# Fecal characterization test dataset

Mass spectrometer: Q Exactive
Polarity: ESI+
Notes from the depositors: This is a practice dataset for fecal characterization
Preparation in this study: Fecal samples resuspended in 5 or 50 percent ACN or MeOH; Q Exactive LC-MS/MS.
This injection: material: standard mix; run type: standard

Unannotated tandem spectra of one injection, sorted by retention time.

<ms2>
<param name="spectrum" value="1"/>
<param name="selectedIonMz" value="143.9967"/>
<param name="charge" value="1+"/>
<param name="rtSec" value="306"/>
<mz>56.965 60.958 62.929 70.013 79.018 84.960 88.023 97.008 102.970 120.023 121.966 122.019</mz>
<intensity>12 15 7 10 100 57 63 13 14 22 53 83</intensity>
</ms2>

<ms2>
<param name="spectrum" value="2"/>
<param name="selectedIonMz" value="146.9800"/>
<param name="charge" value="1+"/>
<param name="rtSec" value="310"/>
<mz>64.927 64.955 105.953 119.085 123.964 124.015</mz>
<intensity>17 5 12 4 100 25</intensity>
</ms2>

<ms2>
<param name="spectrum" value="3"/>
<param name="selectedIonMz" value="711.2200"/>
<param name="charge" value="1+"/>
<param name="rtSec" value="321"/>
<mz>316.086 334.096 370.060 398.091 399.095 416.102</mz>
<intensity>15 4 5 100 9 31</intensity>
</ms2>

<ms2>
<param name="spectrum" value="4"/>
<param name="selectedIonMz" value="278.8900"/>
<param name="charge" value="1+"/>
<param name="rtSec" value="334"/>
<mz>64.977 80.948 81.070 90.976 91.054 233.131</mz>
<intensity>6 100 5 7 7 6</intensity>
</ms2>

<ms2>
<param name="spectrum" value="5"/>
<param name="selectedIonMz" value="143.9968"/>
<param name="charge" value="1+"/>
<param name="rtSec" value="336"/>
<mz>56.965 60.958 62.929 70.013 79.018 84.960 88.023 120.024 121.966 122.019</mz>
<intensity>11 5 6 14 100 16 59 4 30 19</intensity>
</ms2>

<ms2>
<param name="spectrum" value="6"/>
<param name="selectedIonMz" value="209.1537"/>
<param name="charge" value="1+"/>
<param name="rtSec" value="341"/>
<mz>84.960 102.970 120.981 125.986 143.997 149.060 209.154</mz>
<intensity>100 20 5 12 29 5 83</intensity>
</ms2>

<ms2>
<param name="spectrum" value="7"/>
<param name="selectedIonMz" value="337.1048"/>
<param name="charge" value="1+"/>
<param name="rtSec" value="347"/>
<mz>52.022 80.948 113.056 126.077 260.186 337.104</mz>
<intensity>2 4 3 3 3 100</intensity>
</ms2>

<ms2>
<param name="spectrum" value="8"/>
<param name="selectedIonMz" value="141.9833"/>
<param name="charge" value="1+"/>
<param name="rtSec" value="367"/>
<mz>56.965 59.931 60.958 70.013 72.937 79.018 88.023 113.964 118.967 120.023</mz>
<intensity>11 6 13 14 6 100 59 4 33 4</intensity>
</ms2>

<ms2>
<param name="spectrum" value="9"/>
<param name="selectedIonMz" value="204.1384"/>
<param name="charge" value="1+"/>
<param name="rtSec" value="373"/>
<mz>113.964 131.974 139.982 154.990 187.887 204.138</mz>
<intensity>97 46 5 6 4 100</intensity>
</ms2>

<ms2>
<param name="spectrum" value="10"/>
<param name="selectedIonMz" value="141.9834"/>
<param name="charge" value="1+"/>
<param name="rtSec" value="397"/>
<mz>56.965 59.931 60.958 70.013 75.100 79.018 88.023 118.967</mz>
<intensity>11 6 11 18 4 100 67 25</intensity>
</ms2>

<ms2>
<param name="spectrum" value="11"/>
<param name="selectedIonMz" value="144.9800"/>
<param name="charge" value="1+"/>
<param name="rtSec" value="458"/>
<mz>62.929 103.955 121.966 144.982</mz>
<intensity>17 11 100 5</intensity>
</ms2>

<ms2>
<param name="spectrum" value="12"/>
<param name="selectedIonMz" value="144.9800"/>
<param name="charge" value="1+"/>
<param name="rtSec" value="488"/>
<mz>62.929 103.956 121.966 144.982</mz>
<intensity>19 10 100 5</intensity>
</ms2>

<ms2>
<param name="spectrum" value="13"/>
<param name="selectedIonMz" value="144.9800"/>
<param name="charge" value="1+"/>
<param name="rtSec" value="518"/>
<mz>62.929 103.956 121.966 144.982</mz>
<intensity>20 10 100 5</intensity>
</ms2>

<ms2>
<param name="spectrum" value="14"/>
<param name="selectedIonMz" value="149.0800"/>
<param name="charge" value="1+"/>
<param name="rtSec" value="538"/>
<mz>70.970 80.948 86.007 99.944 108.056 109.076 110.084 139.897 149.082</mz>
<intensity>3 27 4 4 6 7 5 4 100</intensity>
</ms2>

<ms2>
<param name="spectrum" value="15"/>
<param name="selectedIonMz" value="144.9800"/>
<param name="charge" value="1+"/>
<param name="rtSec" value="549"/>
<mz>62.929 103.956 121.966 144.982</mz>
<intensity>20 11 100 6</intensity>
</ms2>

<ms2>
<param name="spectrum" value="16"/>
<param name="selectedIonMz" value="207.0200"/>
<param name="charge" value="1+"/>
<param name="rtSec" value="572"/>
<mz>115.964 116.972 133.975 156.991 165.991 184.001</mz>
<intensity>100 6 35 6 7 12</intensity>
</ms2>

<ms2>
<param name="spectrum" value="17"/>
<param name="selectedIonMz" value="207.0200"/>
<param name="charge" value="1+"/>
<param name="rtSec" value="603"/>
<mz>115.964 133.975 156.990 165.991 184.001</mz>
<intensity>100 35 6 6 11</intensity>
</ms2>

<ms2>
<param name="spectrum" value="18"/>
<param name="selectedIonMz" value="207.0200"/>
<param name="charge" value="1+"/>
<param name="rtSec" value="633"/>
<mz>115.964 116.972 133.975 156.991 165.991 184.001</mz>
<intensity>100 6 37 6 5 11</intensity>
</ms2>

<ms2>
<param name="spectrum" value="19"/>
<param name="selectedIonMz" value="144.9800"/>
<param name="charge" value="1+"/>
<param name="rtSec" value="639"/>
<mz>62.929 103.955 121.966</mz>
<intensity>28 12 100</intensity>
</ms2>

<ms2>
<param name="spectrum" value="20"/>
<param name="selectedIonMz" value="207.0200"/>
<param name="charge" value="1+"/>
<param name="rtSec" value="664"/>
<mz>115.964 116.972 133.974 165.991 184.001</mz>
<intensity>100 6 33 9 11</intensity>
</ms2>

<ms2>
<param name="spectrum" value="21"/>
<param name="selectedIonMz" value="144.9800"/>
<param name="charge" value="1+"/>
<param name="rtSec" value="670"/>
<mz>62.929 103.956 121.966 144.982</mz>
<intensity>19 13 100 6</intensity>
</ms2>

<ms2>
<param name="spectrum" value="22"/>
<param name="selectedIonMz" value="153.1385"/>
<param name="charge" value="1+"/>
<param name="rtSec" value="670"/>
<mz>88.004 89.002 90.001 97.009 98.007 100.014 101.011 109.019 111.020 112.018 115.964 117.959 126.033 131.044 153.139</mz>
<intensity>29 71 6 11 52 30 26 8 9 33 8 13 5 5 100</intensity>
</ms2>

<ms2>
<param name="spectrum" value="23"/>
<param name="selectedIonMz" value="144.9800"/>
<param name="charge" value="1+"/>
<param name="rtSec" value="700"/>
<mz>62.929 103.956 121.966 144.982</mz>
<intensity>22 10 100 5</intensity>
</ms2>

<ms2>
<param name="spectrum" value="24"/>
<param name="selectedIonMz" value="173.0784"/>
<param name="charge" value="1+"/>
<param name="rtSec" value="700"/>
<mz>53.421 59.239 63.879 85.666 90.977 110.101 113.566 173.079</mz>
<intensity>3 4 4 4 16 4 4 100</intensity>
</ms2>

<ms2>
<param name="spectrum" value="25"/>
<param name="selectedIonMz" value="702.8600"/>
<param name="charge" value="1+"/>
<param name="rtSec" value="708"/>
<mz>90.977 158.964 226.952 294.938 362.927</mz>
<intensity>55 61 100 5 10</intensity>
</ms2>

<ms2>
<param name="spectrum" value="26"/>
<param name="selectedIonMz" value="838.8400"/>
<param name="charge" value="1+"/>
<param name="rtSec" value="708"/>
<mz>90.977 158.964 226.952 362.926 430.914</mz>
<intensity>45 55 100 15 11</intensity>
</ms2>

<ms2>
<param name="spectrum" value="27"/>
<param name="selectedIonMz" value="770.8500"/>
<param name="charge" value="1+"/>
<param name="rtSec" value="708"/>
<mz>90.977 158.964 226.952 362.927</mz>
<intensity>55 60 100 14</intensity>
</ms2>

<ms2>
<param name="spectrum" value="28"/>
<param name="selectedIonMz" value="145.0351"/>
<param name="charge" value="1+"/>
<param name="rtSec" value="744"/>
<mz>62.929 84.960 97.008 102.970 103.955 121.966 122.019</mz>
<intensity>7 29 9 7 5 37 100</intensity>
</ms2>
